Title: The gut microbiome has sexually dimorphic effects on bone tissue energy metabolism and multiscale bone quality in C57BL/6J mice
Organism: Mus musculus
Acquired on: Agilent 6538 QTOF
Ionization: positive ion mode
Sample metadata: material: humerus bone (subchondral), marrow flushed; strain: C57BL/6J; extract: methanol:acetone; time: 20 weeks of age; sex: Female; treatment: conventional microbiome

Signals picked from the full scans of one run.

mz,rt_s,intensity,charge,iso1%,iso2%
118.082,342,1.3e6,1,5,1
480.300,342,4.7e4,1,27,-
504.297,342,3.8e4,1,28,-
235.163,342,1.3e4,-,-,-
482.314,343,2.1e5,1,25,6
454.290,345,7.9e4,1,28,-
478.282,345,2.3e4,1,30,-
454.283,346,8.4e4,1,27,-
476.269,346,1.9e4,1,27,-
627.526,348,1.1e4,1,50,-
909.534,349,1.0e4,1,49,29
468.341,352,4.5e4,1,26,-
494.264,352,2.9e4,2,51,-
502.253,352,1.2e4,2,57,-
490.321,352,1.0e4,-,-,-
878.557,353,3.1e4,1,52,-
440.308,354,6.8e4,1,25,-
462.286,354,1.4e4,-,-,-
854.559,356,2.7e4,1,51,-
790.566,357,2.5e4,1,50,-
834.589,358,3.4e5,1,52,21
832.571,358,1.0e5,1,44,-
856.574,358,5.1e4,1,54,26
820.602,358,2.1e4,1,48,-
852.538,358,1.7e4,1,50,-
872.547,358,1.3e4,1,54,-
810.591,360,2.6e5,1,47,19
830.555,360,1.3e5,-,-,-
818.591,360,3.6e4,1,52,-
766.560,360,1.6e4,1,53,-
806.556,361,9.2e5,1,49,25
828.542,361,1.3e5,1,52,-
792.582,361,7.1e4,1,54,76
844.515,361,2.8e4,1,48,28
886.502,361,1.2e4,-,-,-
782.559,363,4.9e5,1,48,29
804.542,363,8.9e4,1,49,-
796.611,363,3.7e4,1,44,-
820.513,363,1.4e4,-,-,-
768.583,364,1.1e5,1,45,36
